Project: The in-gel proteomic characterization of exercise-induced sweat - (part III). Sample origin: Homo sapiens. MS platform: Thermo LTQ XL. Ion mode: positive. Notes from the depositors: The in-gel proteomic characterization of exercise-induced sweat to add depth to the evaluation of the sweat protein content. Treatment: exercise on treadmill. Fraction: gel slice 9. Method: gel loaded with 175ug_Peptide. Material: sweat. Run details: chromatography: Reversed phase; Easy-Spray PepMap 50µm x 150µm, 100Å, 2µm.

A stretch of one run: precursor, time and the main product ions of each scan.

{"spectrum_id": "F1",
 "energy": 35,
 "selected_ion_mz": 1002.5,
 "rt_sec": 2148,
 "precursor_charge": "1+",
 "peak_mz": [489.2, 625.2, 643.4, 703.4, 739.3, 740.3, 757.4, 818.5, 821.4, 828.5, 838.4, 839.5, 856.5, 874.5, 966.5, 983.7, 984.6, 985.5],
 "rel": [15, 17, 17, 37, 14, 23, 27, 15, 41, 23, 36, 26, 100, 13, 16, 27, 84, 50]}

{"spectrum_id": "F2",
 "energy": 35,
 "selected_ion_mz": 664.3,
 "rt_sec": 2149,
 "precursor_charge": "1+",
 "peak_mz": [257.1, 375.2, 403.2, 404.1, 446.2, 472.1, 500.2, 517.3, 535.3, 551.2, 619.3, 620.2, 627.9, 628.5, 629.3, 636.4, 646.2, 647.4],
 "rel": [8, 14, 17, 16, 18, 14, 9, 17, 9, 20, 16, 8, 9, 10, 13, 40, 100, 93]}

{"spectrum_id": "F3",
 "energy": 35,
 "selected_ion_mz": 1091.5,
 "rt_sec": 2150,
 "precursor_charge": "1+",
 "peak_mz": [403.2, 516.4, 663.4, 672.4, 774.4, 814.5, 840.5, 856.7, 857.5, 874.5, 911.2, 927.4, 928.5, 945.5, 1056.3, 1073.0, 1074.0, 1074.7],
 "rel": [40, 21, 30, 25, 23, 21, 23, 30, 39, 33, 31, 26, 59, 33, 21, 51, 72, 100]}

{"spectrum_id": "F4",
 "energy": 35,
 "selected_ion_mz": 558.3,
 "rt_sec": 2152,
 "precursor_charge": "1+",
 "peak_mz": [344.2, 411.2, 412.2, 427.4, 464.0, 495.1, 512.3, 513.6, 515.1, 522.2, 523.2, 529.6, 530.3, 538.0, 539.5, 540.2, 541.1, 558.1],
 "rel": [6, 5, 4, 4, 4, 3, 6, 7, 4, 32, 5, 4, 9, 3, 21, 100, 16, 4]}

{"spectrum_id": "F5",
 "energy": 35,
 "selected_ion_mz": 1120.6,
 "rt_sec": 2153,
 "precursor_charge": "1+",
 "peak_mz": [761.2, 765.5, 821.5, 878.5, 892.9, 989.4, 991.6, 1005.8, 1007.0, 1007.7, 1021.5, 1075.5, 1084.5, 1085.6, 1092.6, 1101.7, 1102.6, 1103.6],
 "rel": [9, 14, 11, 13, 9, 10, 16, 12, 18, 51, 14, 23, 9, 19, 51, 28, 100, 59]}

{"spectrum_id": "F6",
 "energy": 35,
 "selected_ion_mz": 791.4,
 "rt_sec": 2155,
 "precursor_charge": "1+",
 "peak_mz": [556.4, 557.4, 627.3, 645.6, 654.8, 655.9, 676.9, 696.8, 731.9, 754.7, 755.3, 756.3, 761.1, 764.0, 770.9, 772.1, 773.4, 774.6],
 "rel": [3, 12, 3, 4, 2, 3, 7, 4, 3, 4, 9, 5, 3, 3, 5, 4, 75, 100]}

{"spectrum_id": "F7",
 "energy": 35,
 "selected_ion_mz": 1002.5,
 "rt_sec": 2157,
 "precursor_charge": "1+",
 "peak_mz": [489.4, 496.3, 625.2, 643.4, 703.6, 740.3, 757.4, 811.2, 818.5, 821.5, 828.4, 838.4, 839.5, 856.5, 966.4, 983.8, 984.5, 985.6],
 "rel": [17, 15, 16, 25, 55, 26, 25, 14, 13, 32, 15, 38, 31, 100, 15, 30, 84, 48]}

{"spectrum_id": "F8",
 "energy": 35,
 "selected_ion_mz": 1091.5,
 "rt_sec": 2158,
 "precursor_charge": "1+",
 "peak_mz": [403.4, 516.4, 557.3, 663.4, 672.5, 774.3, 840.3, 857.5, 874.4, 911.6, 920.5, 927.5, 928.5, 945.5, 1056.5, 1072.6, 1073.6, 1074.7],
 "rel": [17, 16, 15, 16, 29, 14, 16, 41, 18, 24, 14, 20, 30, 24, 15, 28, 54, 100]}

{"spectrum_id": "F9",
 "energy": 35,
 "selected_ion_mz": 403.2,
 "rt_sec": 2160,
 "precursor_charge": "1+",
 "peak_mz": [147.1, 186.0, 200.2, 218.1, 239.0, 257.2, 289.0, 309.0, 359.2, 367.1, 368.2, 383.2, 384.4, 385.1, 386.2, 387.0, 388.0, 403.0],
 "rel": [5, 14, 5, 14, 5, 17, 5, 5, 9, 4, 12, 5, 21, 59, 100, 14, 5, 7]}

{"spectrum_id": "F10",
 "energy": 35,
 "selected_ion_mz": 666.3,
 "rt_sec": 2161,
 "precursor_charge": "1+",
 "peak_mz": [306.1, 324.1, 438.2, 480.3, 550.9, 551.5, 553.3, 571.9, 573.0, 620.5, 621.6, 630.2, 631.3, 637.3, 638.4, 647.7, 648.5, 649.3],
 "rel": [12, 13, 20, 46, 13, 55, 14, 11, 11, 16, 15, 22, 36, 20, 27, 89, 100, 63]}

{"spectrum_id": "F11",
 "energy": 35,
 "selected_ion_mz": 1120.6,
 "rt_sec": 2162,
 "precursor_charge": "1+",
 "peak_mz": [779.2, 878.5, 890.4, 892.4, 989.4, 991.5, 1005.6, 1007.6, 1021.6, 1074.7, 1075.7, 1084.7, 1085.7, 1092.0, 1092.7, 1101.9, 1102.7, 1103.6],
 "rel": [15, 27, 11, 11, 13, 18, 16, 73, 20, 12, 21, 15, 17, 10, 50, 54, 86, 100]}

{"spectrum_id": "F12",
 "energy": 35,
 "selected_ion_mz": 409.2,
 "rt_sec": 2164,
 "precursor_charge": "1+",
 "peak_mz": [178.1, 206.0, 221.1, 235.2, 239.2, 263.2, 296.2, 315.1, 365.0, 366.0, 367.9, 371.0, 373.1, 381.3, 388.7, 389.4, 391.0, 392.1],
 "rel": [79, 29, 8, 8, 7, 47, 5, 7, 20, 5, 7, 5, 6, 5, 6, 5, 100, 77]}

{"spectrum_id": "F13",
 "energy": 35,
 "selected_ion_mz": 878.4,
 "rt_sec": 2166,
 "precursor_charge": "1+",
 "peak_mz": [551.4, 650.3, 664.6, 692.5, 747.4, 761.3, 763.5, 764.6, 765.4, 779.5, 832.9, 833.7, 842.7, 843.5, 850.4, 859.7, 860.4, 861.5],
 "rel": [11, 8, 9, 9, 8, 18, 11, 7, 48, 10, 13, 9, 10, 14, 59, 19, 79, 100]}

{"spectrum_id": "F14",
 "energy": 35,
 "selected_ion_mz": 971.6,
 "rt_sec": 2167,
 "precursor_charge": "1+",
 "peak_mz": [367.1, 458.4, 481.4, 482.2, 496.1, 594.7, 595.4, 613.4, 658.5, 681.4, 694.4, 708.2, 712.2, 726.5, 807.4, 825.6, 952.9, 953.8],
 "rel": [11, 14, 13, 17, 35, 28, 100, 49, 15, 12, 15, 77, 17, 52, 20, 22, 16, 14]}

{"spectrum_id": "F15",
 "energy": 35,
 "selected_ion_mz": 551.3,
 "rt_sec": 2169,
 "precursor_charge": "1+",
 "peak_mz": [252.2, 324.2, 347.3, 363.2, 381.3, 419.2, 437.2, 438.2, 480.3, 506.3, 507.1, 515.1, 516.3, 523.3, 530.9, 532.2, 533.2, 534.2],
 "rel": [20, 5, 6, 6, 5, 4, 11, 13, 5, 15, 5, 7, 14, 24, 5, 6, 71, 100]}

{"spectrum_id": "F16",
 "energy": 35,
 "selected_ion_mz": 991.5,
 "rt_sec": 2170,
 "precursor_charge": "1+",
 "peak_mz": [551.3, 664.5, 692.5, 765.3, 777.5, 805.6, 854.7, 860.5, 876.6, 878.4, 892.5, 945.8, 946.7, 956.1, 963.5, 972.9, 973.5, 974.6],
 "rel": [10, 11, 9, 9, 10, 10, 11, 25, 18, 100, 19, 9, 16, 15, 59, 12, 90, 93]}

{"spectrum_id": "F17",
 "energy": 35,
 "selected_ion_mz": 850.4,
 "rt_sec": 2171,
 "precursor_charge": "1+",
 "peak_mz": [480.2, 551.4, 605.4, 646.3, 647.3, 664.4, 690.3, 718.4, 727.9, 735.8, 778.0, 779.3, 814.1, 815.1, 830.2, 831.8, 832.5, 833.4],
 "rel": [11, 13, 31, 11, 15, 50, 12, 46, 12, 22, 12, 96, 18, 13, 11, 46, 37, 100]}

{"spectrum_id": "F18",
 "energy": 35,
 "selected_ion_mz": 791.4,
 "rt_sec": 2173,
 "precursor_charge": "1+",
 "peak_mz": [556.8, 557.5, 627.2, 628.2, 645.5, 654.9, 668.9, 676.9, 696.9, 698.1, 744.9, 754.4, 755.2, 756.4, 770.8, 772.6, 773.5, 774.5],
 "rel": [5, 8, 2, 3, 3, 4, 6, 6, 5, 2, 3, 2, 7, 3, 5, 22, 58, 100]}

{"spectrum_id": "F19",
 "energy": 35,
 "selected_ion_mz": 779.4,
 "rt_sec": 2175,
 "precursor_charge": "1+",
 "peak_mz": [437.2, 480.3, 534.3, 551.3, 619.3, 636.4, 646.3, 647.4, 664.4, 666.5, 733.2, 734.4, 743.3, 744.3, 751.4, 760.7, 761.5, 762.4],
 "rel": [11, 25, 14, 37, 7, 7, 9, 14, 49, 38, 9, 17, 11, 20, 37, 22, 72, 100]}

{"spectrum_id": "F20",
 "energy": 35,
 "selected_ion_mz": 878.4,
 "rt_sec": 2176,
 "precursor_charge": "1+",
 "peak_mz": [551.5, 650.4, 664.3, 666.4, 748.3, 761.5, 762.4, 763.6, 765.4, 779.5, 832.7, 833.5, 842.4, 843.4, 850.4, 859.6, 860.5, 861.5],
 "rel": [12, 7, 12, 6, 7, 15, 7, 9, 57, 12, 7, 15, 8, 15, 57, 14, 83, 100]}

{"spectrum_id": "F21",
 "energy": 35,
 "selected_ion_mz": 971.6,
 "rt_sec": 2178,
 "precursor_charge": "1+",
 "peak_mz": [367.1, 458.4, 481.7, 482.4, 496.2, 594.6, 595.2, 613.4, 658.5, 681.4, 694.3, 708.2, 712.3, 726.4, 807.5, 825.4, 952.8, 953.7],
 "rel": [11, 19, 18, 18, 57, 21, 100, 62, 11, 14, 23, 86, 27, 72, 24, 32, 23, 24]}

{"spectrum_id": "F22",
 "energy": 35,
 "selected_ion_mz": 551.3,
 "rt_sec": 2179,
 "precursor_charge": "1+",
 "peak_mz": [252.3, 347.3, 363.1, 365.2, 381.3, 437.2, 438.1, 456.9, 506.3, 507.2, 515.0, 516.2, 522.8, 523.4, 531.0, 532.3, 533.2, 534.2],
 "rel": [18, 7, 7, 5, 4, 11, 11, 5, 12, 8, 6, 13, 8, 19, 7, 8, 64, 100]}

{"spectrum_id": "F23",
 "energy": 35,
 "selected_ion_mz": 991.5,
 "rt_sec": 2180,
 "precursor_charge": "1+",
 "peak_mz": [664.5, 692.4, 761.5, 777.3, 779.4, 860.3, 861.5, 862.5, 876.6, 878.6, 892.6, 946.5, 956.5, 963.0, 963.7, 972.9, 973.6, 974.5],
 "rel": [13, 9, 9, 12, 12, 26, 10, 11, 17, 91, 21, 22, 16, 17, 64, 35, 82, 100]}

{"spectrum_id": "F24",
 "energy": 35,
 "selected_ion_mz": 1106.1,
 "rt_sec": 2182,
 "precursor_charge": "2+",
 "peak_mz": [779.4, 878.5, 934.5, 956.7, 991.5, 1087.4, 1088.5, 1089.6, 1091.7, 1092.7, 1220.5, 1221.6, 1333.7, 1334.8, 1432.6, 1433.8, 1547.7, 1548.8],
 "rel": [26, 44, 24, 20, 58, 28, 100, 39, 73, 20, 41, 20, 49, 22, 34, 20, 30, 38]}

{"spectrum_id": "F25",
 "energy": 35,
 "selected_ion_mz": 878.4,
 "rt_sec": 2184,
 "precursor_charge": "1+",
 "peak_mz": [551.3, 650.4, 664.3, 692.3, 741.4, 748.3, 761.4, 763.6, 764.9, 765.5, 779.4, 832.7, 833.5, 843.4, 850.6, 859.7, 860.5, 861.5],
 "rel": [11, 8, 12, 8, 8, 7, 16, 10, 16, 49, 14, 11, 15, 18, 59, 20, 84, 100]}

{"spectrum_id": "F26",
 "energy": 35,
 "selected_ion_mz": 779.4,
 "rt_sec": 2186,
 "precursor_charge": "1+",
 "peak_mz": [437.2, 480.3, 534.3, 551.3, 646.3, 647.3, 648.3, 664.4, 665.6, 666.4, 734.4, 743.2, 744.3, 750.9, 751.5, 760.6, 761.4, 762.4],
 "rel": [14, 32, 16, 39, 7, 15, 9, 48, 13, 39, 16, 11, 22, 8, 33, 18, 79, 100]}

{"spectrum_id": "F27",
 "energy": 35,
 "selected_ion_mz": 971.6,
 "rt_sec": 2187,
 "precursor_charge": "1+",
 "peak_mz": [359.3, 413.2, 458.3, 481.4, 482.2, 496.1, 514.2, 526.4, 595.1, 613.3, 694.4, 708.3, 712.5, 726.4, 807.3, 825.6, 952.9, 953.6],
 "rel": [7, 7, 10, 9, 10, 36, 11, 8, 100, 37, 14, 53, 13, 34, 11, 13, 11, 7]}

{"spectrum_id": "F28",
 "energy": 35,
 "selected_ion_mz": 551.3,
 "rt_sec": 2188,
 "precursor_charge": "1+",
 "peak_mz": [252.2, 347.2, 363.1, 365.2, 437.2, 438.3, 457.0, 480.1, 505.1, 506.5, 507.8, 515.1, 516.2, 523.3, 531.1, 532.7, 533.5, 534.3],
 "rel": [19, 13, 9, 7, 14, 15, 7, 6, 7, 26, 8, 11, 20, 38, 8, 41, 77, 100]}

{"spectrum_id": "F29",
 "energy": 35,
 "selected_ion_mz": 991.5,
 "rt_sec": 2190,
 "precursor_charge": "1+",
 "peak_mz": [551.3, 664.4, 692.4, 763.5, 777.4, 832.6, 854.4, 860.4, 876.7, 878.0, 878.7, 892.3, 946.6, 956.4, 963.5, 972.8, 973.7, 974.6],
 "rel": [10, 10, 11, 10, 9, 9, 9, 19, 11, 18, 70, 17, 20, 17, 55, 31, 90, 100]}

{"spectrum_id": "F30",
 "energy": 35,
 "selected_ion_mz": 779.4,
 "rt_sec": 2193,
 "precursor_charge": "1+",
 "peak_mz": [437.2, 480.2, 534.2, 551.3, 646.3, 647.3, 648.3, 649.3, 664.5, 665.8, 666.4, 734.4, 743.3, 744.4, 751.3, 760.7, 761.5, 762.5],
 "rel": [12, 28, 16, 36, 10, 15, 10, 8, 41, 13, 36, 20, 10, 23, 44, 27, 72, 100]}

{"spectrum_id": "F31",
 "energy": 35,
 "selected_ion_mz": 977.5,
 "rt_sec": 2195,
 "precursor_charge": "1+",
 "peak_mz": [569.6, 633.4, 654.3, 701.4, 750.1, 764.9, 767.4, 796.5, 798.5, 813.7, 814.5, 840.9, 862.6, 913.5, 957.9, 958.8, 959.6, 960.5],
 "rel": [4, 5, 3, 6, 7, 4, 5, 4, 4, 3, 4, 4, 11, 100, 3, 12, 13, 12]}

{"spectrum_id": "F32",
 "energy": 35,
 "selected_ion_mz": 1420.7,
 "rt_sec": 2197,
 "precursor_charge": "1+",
 "peak_mz": [878.5, 1079.5, 1120.7, 1273.5, 1289.2, 1290.6, 1291.6, 1307.7, 1321.6, 1374.7, 1375.7, 1376.7, 1384.4, 1385.5, 1392.7, 1402.1, 1402.8, 1403.6],
 "rel": [13, 8, 16, 10, 7, 9, 20, 35, 17, 13, 12, 10, 8, 21, 36, 14, 59, 100]}

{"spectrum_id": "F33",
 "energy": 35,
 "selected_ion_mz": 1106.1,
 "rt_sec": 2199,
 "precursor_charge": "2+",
 "peak_mz": [664.1, 779.4, 878.4, 956.7, 991.5, 1012.2, 1087.5, 1088.5, 1089.4, 1091.5, 1092.4, 1220.6, 1333.8, 1334.9, 1432.8, 1547.7, 1548.7, 1808.7],
 "rel": [28, 35, 52, 37, 39, 18, 41, 100, 34, 69, 18, 38, 68, 24, 39, 37, 43, 19]}

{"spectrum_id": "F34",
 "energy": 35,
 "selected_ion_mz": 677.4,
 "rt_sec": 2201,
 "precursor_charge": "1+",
 "peak_mz": [417.3, 541.3, 563.0, 575.3, 579.1, 583.0, 583.9, 630.9, 632.7, 633.3, 641.0, 642.5, 649.4, 657.0, 658.0, 659.0, 660.1, 660.8],
 "rel": [20, 13, 27, 13, 12, 24, 19, 13, 16, 11, 24, 16, 14, 20, 16, 100, 59, 14]}

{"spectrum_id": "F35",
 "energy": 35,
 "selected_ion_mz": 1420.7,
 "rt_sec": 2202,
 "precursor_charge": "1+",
 "peak_mz": [779.6, 878.6, 1120.6, 1178.2, 1275.6, 1289.5, 1290.8, 1291.7, 1307.7, 1321.7, 1376.7, 1384.5, 1385.7, 1386.6, 1392.7, 1402.1, 1402.9, 1403.8],
 "rel": [9, 11, 16, 9, 7, 10, 8, 20, 37, 15, 10, 10, 17, 10, 27, 8, 78, 100]}

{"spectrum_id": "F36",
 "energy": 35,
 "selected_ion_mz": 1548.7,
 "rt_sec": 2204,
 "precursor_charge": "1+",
 "peak_mz": [991.5, 1120.7, 1177.8, 1221.7, 1291.4, 1402.8, 1418.6, 1420.1, 1435.5, 1496.8, 1502.8, 1503.7, 1512.5, 1513.7, 1514.7, 1520.9, 1530.8, 1531.9],
 "rel": [10, 13, 7, 6, 10, 9, 8, 7, 29, 8, 7, 10, 6, 25, 10, 24, 62, 100]}

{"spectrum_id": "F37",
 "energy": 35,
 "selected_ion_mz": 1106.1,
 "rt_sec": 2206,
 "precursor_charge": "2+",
 "peak_mz": [664.4, 779.3, 878.4, 956.7, 991.6, 992.7, 1087.7, 1088.5, 1089.6, 1091.6, 1092.6, 1220.5, 1333.6, 1334.7, 1432.6, 1547.6, 1548.8, 1808.9],
 "rel": [19, 19, 45, 28, 40, 18, 24, 100, 43, 31, 23, 38, 65, 19, 20, 31, 34, 21]}

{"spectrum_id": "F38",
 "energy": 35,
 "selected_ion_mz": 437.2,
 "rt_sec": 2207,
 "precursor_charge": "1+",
 "peak_mz": [156.1, 221.2, 249.1, 251.2, 267.1, 324.1, 343.0, 352.0, 391.1, 392.3, 393.1, 401.1, 408.4, 409.3, 418.4, 419.1, 420.2, 437.0],
 "rel": [4, 6, 32, 8, 26, 9, 5, 5, 5, 8, 7, 6, 4, 49, 19, 100, 8, 5]}

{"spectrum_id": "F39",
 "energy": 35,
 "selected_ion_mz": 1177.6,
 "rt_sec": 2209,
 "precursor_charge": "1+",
 "peak_mz": [860.7, 878.4, 947.6, 991.6, 1040.8, 1046.3, 1064.5, 1078.2, 1084.8, 1102.5, 1132.0, 1133.0, 1142.1, 1149.6, 1158.1, 1159.1, 1159.8, 1160.7],
 "rel": [20, 54, 15, 22, 13, 18, 61, 14, 12, 25, 13, 17, 18, 54, 21, 34, 100, 77]}

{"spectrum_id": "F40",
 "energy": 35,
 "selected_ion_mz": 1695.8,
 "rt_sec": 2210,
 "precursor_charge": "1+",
 "peak_mz": [926.5, 1096.3, 1141.8, 1282.8, 1395.7, 1482.2, 1530.9, 1548.9, 1596.8, 1623.2, 1650.8, 1651.9, 1659.2, 1660.6, 1661.5, 1667.6, 1677.8, 1678.8],
 "rel": [12, 9, 14, 10, 10, 10, 10, 11, 9, 12, 13, 17, 11, 31, 31, 32, 96, 100]}

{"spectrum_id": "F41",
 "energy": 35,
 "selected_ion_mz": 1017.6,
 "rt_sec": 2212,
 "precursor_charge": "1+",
 "peak_mz": [501.2, 586.3, 631.5, 685.4, 699.4, 727.4, 744.4, 902.7, 922.9, 923.7, 973.5, 982.7, 995.1, 996.0, 998.3, 999.1, 1000.0, 1000.9],
 "rel": [20, 24, 15, 20, 17, 15, 27, 22, 14, 14, 14, 30, 15, 23, 28, 89, 100, 87]}

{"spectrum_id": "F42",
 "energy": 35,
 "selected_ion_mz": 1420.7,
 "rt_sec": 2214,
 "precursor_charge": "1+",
 "peak_mz": [878.4, 991.5, 1120.7, 1291.6, 1292.7, 1307.7, 1321.5, 1374.8, 1375.7, 1376.6, 1377.7, 1385.7, 1386.7, 1387.7, 1392.6, 1402.6, 1403.7, 1404.8],
 "rel": [10, 9, 13, 14, 9, 14, 13, 10, 12, 17, 9, 19, 14, 9, 27, 48, 100, 37]}

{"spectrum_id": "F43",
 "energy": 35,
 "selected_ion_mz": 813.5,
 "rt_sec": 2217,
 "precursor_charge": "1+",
 "peak_mz": [676.9, 678.1, 690.8, 699.0, 700.0, 718.8, 753.1, 759.6, 766.8, 769.0, 775.1, 776.8, 777.6, 793.0, 794.0, 794.9, 795.7, 796.7],
 "rel": [18, 9, 11, 31, 10, 19, 10, 8, 15, 11, 10, 18, 14, 10, 11, 89, 100, 44]}

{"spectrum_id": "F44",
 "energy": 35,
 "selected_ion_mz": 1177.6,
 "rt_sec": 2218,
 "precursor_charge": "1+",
 "peak_mz": [860.4, 878.4, 991.6, 1040.8, 1046.6, 1062.6, 1064.5, 1078.6, 1102.6, 1132.5, 1141.2, 1141.9, 1142.8, 1149.6, 1150.7, 1158.6, 1159.4, 1160.4],
 "rel": [24, 31, 11, 18, 12, 15, 49, 13, 21, 35, 13, 22, 13, 26, 14, 39, 100, 89]}

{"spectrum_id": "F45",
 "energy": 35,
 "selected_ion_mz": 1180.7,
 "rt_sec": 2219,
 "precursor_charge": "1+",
 "peak_mz": [636.3, 852.5, 968.1, 1033.6, 1050.1, 1065.8, 1091.8, 1101.7, 1123.4, 1126.7, 1133.9, 1135.3, 1144.4, 1148.0, 1151.6, 1161.7, 1162.5, 1163.6],
 "rel": [13, 10, 12, 10, 25, 24, 10, 12, 11, 10, 14, 13, 20, 14, 11, 65, 100, 45]}

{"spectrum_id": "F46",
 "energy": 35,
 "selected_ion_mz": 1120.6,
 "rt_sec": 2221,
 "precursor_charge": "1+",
 "peak_mz": [551.2, 860.3, 878.7, 973.7, 989.4, 990.4, 991.6, 997.9, 1005.8, 1007.0, 1007.6, 1075.6, 1084.6, 1085.5, 1092.6, 1101.7, 1102.6, 1103.6],
 "rel": [11, 10, 14, 13, 22, 9, 11, 9, 14, 15, 66, 9, 14, 19, 49, 18, 100, 74]}

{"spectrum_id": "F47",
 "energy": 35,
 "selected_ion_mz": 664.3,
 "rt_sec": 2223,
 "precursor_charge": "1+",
 "peak_mz": [347.2, 404.3, 535.3, 542.1, 549.9, 551.2, 569.9, 571.1, 618.1, 619.3, 620.7, 628.1, 629.3, 636.4, 644.0, 645.7, 646.6, 647.5],
 "rel": [11, 10, 10, 10, 15, 29, 17, 17, 10, 33, 15, 27, 14, 35, 11, 87, 100, 72]}

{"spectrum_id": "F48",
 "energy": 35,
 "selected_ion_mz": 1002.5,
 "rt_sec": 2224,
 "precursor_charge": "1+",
 "peak_mz": [489.3, 494.1, 643.4, 703.5, 757.5, 821.4, 828.4, 838.6, 839.4, 856.2, 856.9, 865.8, 887.8, 955.9, 969.3, 983.9, 984.8, 985.8],
 "rel": [19, 14, 14, 41, 11, 19, 14, 17, 19, 44, 15, 14, 18, 12, 15, 84, 100, 20]}

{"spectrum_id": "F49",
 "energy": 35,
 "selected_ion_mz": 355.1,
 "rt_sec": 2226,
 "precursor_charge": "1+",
 "peak_mz": [160.9, 232.9, 267.0, 269.1, 285.0, 291.1, 294.7, 309.8, 311.0, 312.1, 314.1, 327.1, 335.0, 336.4, 337.0, 338.0, 339.1, 354.9],
 "rel": [3, 3, 100, 2, 15, 4, 2, 2, 6, 3, 4, 4, 3, 14, 40, 5, 2, 5]}

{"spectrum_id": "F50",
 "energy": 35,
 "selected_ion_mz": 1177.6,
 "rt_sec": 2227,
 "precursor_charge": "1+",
 "peak_mz": [761.6, 860.4, 878.5, 991.5, 1046.7, 1048.2, 1062.3, 1064.6, 1078.5, 1102.6, 1131.4, 1132.3, 1142.8, 1149.4, 1154.9, 1158.9, 1159.8, 1160.7],
 "rel": [15, 16, 33, 21, 17, 15, 15, 52, 25, 35, 15, 24, 17, 48, 18, 61, 100, 69]}

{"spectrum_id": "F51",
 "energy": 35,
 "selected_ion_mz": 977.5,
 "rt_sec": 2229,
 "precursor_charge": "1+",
 "peak_mz": [569.2, 633.5, 718.4, 767.4, 798.6, 814.2, 841.0, 854.7, 862.5, 863.1, 912.9, 913.6, 930.7, 945.9, 956.6, 958.6, 959.3, 960.4],
 "rel": [9, 8, 8, 10, 8, 15, 14, 15, 23, 16, 21, 100, 20, 8, 9, 11, 37, 12]}

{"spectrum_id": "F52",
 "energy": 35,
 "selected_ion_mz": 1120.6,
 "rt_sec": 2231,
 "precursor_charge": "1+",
 "peak_mz": [761.4, 878.5, 893.6, 906.6, 989.5, 991.6, 1005.7, 1006.9, 1007.7, 1021.5, 1075.4, 1084.7, 1085.6, 1092.6, 1099.3, 1101.5, 1102.5, 1103.5],
 "rel": [9, 19, 14, 10, 12, 22, 13, 12, 56, 11, 28, 13, 16, 34, 14, 23, 100, 81]}

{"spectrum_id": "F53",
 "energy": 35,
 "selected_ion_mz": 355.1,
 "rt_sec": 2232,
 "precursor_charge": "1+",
 "peak_mz": [232.9, 267.0, 269.1, 284.9, 291.0, 294.9, 308.6, 311.1, 312.1, 314.3, 319.1, 327.0, 335.0, 336.3, 337.0, 337.9, 339.1, 354.9],
 "rel": [2, 100, 3, 14, 6, 2, 2, 12, 3, 3, 3, 7, 4, 9, 46, 7, 5, 5]}

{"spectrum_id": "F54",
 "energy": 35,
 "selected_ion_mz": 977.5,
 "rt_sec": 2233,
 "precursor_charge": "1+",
 "peak_mz": [569.4, 633.2, 654.3, 798.4, 813.5, 814.5, 840.9, 855.0, 862.5, 896.6, 913.5, 934.1, 946.4, 954.8, 956.0, 958.8, 959.5, 960.4],
 "rel": [4, 9, 5, 4, 3, 6, 6, 6, 13, 3, 100, 5, 4, 4, 3, 15, 17, 11]}

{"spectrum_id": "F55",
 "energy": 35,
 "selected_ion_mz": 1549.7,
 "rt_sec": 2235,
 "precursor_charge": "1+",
 "peak_mz": [878.4, 991.6, 1207.8, 1231.4, 1418.6, 1419.6, 1420.7, 1435.6, 1436.8, 1449.8, 1495.8, 1513.6, 1514.7, 1520.6, 1521.6, 1530.8, 1531.8, 1532.8],
 "rel": [16, 11, 12, 8, 9, 12, 11, 22, 16, 14, 8, 26, 22, 20, 16, 42, 100, 30]}

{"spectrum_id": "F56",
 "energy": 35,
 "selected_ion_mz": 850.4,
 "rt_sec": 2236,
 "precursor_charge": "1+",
 "peak_mz": [551.3, 605.3, 664.5, 713.8, 714.9, 718.3, 728.8, 736.0, 755.8, 779.5, 805.8, 814.0, 814.7, 829.8, 831.4, 832.1, 832.8, 833.4],
 "rel": [22, 19, 40, 23, 20, 32, 20, 47, 18, 96, 17, 18, 17, 21, 61, 100, 43, 48]}

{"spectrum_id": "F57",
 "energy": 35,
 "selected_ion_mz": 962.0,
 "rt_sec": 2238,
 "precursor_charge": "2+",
 "peak_mz": [664.4, 775.6, 779.4, 803.3, 839.8, 848.4, 849.1, 878.4, 896.7, 905.2, 932.5, 991.6, 992.7, 1045.6, 1046.5, 1120.6, 1121.6, 1420.6],
 "rel": [24, 24, 24, 36, 69, 66, 33, 94, 64, 79, 56, 67, 28, 47, 24, 100, 30, 27]}

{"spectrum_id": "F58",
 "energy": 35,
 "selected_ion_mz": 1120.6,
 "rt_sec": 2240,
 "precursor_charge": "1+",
 "peak_mz": [662.2, 860.6, 878.4, 893.6, 906.4, 934.5, 973.7, 988.9, 989.5, 991.5, 1006.7, 1007.6, 1021.4, 1084.6, 1085.7, 1092.6, 1102.4, 1103.6],
 "rel": [10, 11, 25, 10, 14, 11, 10, 10, 10, 20, 11, 75, 20, 18, 22, 63, 98, 100]}

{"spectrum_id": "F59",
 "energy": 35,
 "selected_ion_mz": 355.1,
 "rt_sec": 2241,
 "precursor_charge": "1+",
 "peak_mz": [232.9, 267.0, 284.9, 291.0, 309.1, 310.4, 311.1, 313.9, 319.2, 325.3, 327.1, 335.1, 336.9, 338.2, 339.1, 354.9],
 "rel": [2, 100, 19, 4, 2, 3, 9, 4, 2, 2, 2, 3, 60, 3, 3, 5]}

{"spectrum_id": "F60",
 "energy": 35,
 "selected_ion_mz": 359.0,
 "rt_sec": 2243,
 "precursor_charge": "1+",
 "peak_mz": [147.1, 212.1, 270.0, 300.9, 312.9, 315.1, 316.1, 318.0, 323.0, 324.1, 326.9, 330.3, 331.3, 339.2, 340.4, 341.1, 342.2, 358.7],
 "rel": [8, 3, 5, 3, 3, 9, 3, 4, 4, 3, 3, 5, 4, 8, 17, 100, 11, 9]}

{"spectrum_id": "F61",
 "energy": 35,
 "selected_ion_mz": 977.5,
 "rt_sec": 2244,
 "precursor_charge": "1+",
 "peak_mz": [520.2, 569.5, 637.3, 683.4, 701.4, 718.3, 750.5, 798.6, 814.3, 840.8, 862.2, 862.8, 913.5, 940.9, 958.2, 958.8, 959.5, 960.5],
 "rel": [6, 5, 3, 3, 5, 4, 4, 5, 7, 4, 4, 6, 100, 5, 4, 11, 16, 11]}

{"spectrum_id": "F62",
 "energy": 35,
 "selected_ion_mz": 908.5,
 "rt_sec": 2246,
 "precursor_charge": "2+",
 "peak_mz": [771.9, 785.7, 786.9, 794.0, 796.4, 848.7, 850.7, 861.8, 871.9, 872.8, 880.5, 888.1, 889.0, 889.8, 890.5, 1002.6, 1030.6, 1159.6],
 "rel": [33, 48, 38, 40, 34, 44, 31, 45, 52, 28, 23, 25, 29, 100, 99, 46, 63, 41]}

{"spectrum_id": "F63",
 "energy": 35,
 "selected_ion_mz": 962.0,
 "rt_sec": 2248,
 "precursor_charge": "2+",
 "peak_mz": [689.2, 803.2, 839.4, 840.1, 848.5, 878.5, 887.6, 891.0, 896.3, 904.9, 932.5, 943.8, 991.5, 1045.4, 1120.6, 1291.5, 1420.7, 1548.7],
 "rel": [16, 38, 28, 46, 70, 100, 17, 17, 56, 59, 47, 17, 63, 65, 97, 18, 36, 22]}

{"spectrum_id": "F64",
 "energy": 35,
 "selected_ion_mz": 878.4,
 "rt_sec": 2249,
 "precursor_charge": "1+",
 "peak_mz": [650.4, 664.5, 666.4, 692.5, 747.3, 749.4, 761.5, 763.5, 764.7, 765.5, 779.5, 833.6, 842.3, 843.4, 850.5, 859.8, 860.5, 861.5],
 "rel": [10, 16, 9, 9, 9, 9, 14, 11, 16, 49, 16, 16, 12, 15, 66, 26, 89, 100]}

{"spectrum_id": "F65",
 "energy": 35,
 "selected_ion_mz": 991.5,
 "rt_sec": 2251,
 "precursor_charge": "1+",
 "peak_mz": [664.5, 777.4, 779.5, 805.4, 854.5, 860.4, 876.9, 878.4, 892.5, 927.7, 946.5, 954.8, 956.0, 956.7, 963.6, 972.6, 973.4, 974.5],
 "rel": [10, 13, 9, 15, 11, 23, 15, 82, 24, 16, 21, 9, 9, 9, 51, 17, 100, 72]}

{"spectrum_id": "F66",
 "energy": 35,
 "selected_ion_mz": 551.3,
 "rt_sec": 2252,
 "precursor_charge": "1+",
 "peak_mz": [252.2, 347.3, 363.1, 429.1, 437.2, 438.2, 457.0, 458.0, 505.1, 506.2, 507.1, 515.1, 516.2, 523.2, 530.9, 532.4, 533.1, 534.3],
 "rel": [19, 9, 6, 10, 18, 12, 13, 6, 6, 12, 13, 16, 17, 29, 11, 19, 100, 84]}

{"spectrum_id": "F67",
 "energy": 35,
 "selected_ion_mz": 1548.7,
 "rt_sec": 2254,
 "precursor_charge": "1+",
 "peak_mz": [647.2, 861.5, 878.3, 1092.7, 1120.5, 1249.6, 1304.8, 1362.7, 1403.0, 1418.7, 1435.8, 1449.7, 1513.3, 1514.2, 1515.0, 1520.5, 1530.8, 1531.8],
 "rel": [8, 10, 12, 7, 9, 8, 9, 9, 8, 7, 18, 16, 30, 11, 7, 9, 54, 100]}

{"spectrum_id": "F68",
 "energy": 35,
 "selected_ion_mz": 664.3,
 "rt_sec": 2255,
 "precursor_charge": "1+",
 "peak_mz": [542.0, 550.0, 551.2, 569.9, 571.0, 604.5, 618.0, 619.3, 620.1, 626.0, 627.3, 628.1, 629.2, 636.4, 643.9, 645.4, 646.3, 647.4],
 "rel": [7, 15, 18, 15, 15, 7, 11, 16, 10, 7, 7, 20, 14, 32, 17, 20, 100, 69]}

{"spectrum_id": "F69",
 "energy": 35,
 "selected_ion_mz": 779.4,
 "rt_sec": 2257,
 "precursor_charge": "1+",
 "peak_mz": [480.2, 534.2, 551.3, 642.9, 647.2, 664.5, 665.6, 666.5, 685.0, 732.8, 734.4, 743.0, 744.3, 751.4, 758.9, 760.6, 761.4, 762.5],
 "rel": [26, 14, 41, 12, 11, 52, 16, 44, 19, 10, 26, 27, 22, 32, 15, 57, 100, 99]}

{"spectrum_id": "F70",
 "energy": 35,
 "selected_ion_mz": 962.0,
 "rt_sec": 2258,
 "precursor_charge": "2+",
 "peak_mz": [572.1, 589.2, 617.4, 667.4, 684.4, 685.2, 702.3, 798.4, 815.4, 839.8, 846.4, 848.5, 878.4, 896.3, 943.6, 944.5, 1045.5, 1120.6],
 "rel": [43, 36, 60, 27, 36, 90, 100, 35, 32, 33, 80, 35, 42, 27, 39, 65, 32, 37]}

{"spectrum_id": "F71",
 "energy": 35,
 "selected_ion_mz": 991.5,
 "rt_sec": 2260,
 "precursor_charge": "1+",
 "peak_mz": [763.2, 777.0, 805.7, 860.3, 862.5, 868.7, 876.6, 877.8, 878.6, 892.7, 927.8, 944.8, 946.6, 956.4, 963.7, 972.9, 973.6, 974.5],
 "rel": [11, 10, 10, 13, 15, 13, 16, 23, 77, 10, 13, 14, 15, 22, 57, 61, 100, 88]}

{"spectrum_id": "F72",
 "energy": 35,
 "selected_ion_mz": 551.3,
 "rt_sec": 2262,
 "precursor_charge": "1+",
 "peak_mz": [252.1, 347.3, 429.0, 437.6, 438.3, 456.9, 480.2, 506.5, 507.4, 509.6, 514.9, 516.3, 523.2, 530.9, 532.3, 533.1, 534.2, 551.0],
 "rel": [13, 6, 8, 13, 6, 11, 6, 20, 11, 8, 16, 13, 16, 13, 16, 100, 72, 10]}

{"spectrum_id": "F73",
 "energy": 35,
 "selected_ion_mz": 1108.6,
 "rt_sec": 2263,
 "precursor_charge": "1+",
 "peak_mz": [465.3, 610.4, 627.3, 644.3, 763.3, 781.4, 795.5, 823.4, 882.4, 937.5, 994.6, 1063.3, 1072.8, 1073.5, 1080.7, 1089.9, 1090.7, 1091.6],
 "rel": [20, 11, 21, 87, 26, 13, 9, 19, 40, 27, 13, 10, 12, 12, 19, 21, 72, 100]}

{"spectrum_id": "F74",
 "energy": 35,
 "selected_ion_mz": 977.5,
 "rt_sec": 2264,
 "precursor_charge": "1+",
 "peak_mz": [789.2, 840.7, 862.9, 863.7, 895.7, 913.5, 919.2, 920.2, 931.5, 932.8, 941.2, 942.2, 947.0, 949.6, 954.9, 958.7, 959.6, 960.6],
 "rel": [13, 13, 34, 14, 10, 100, 6, 7, 7, 13, 12, 8, 7, 11, 7, 30, 35, 17]}
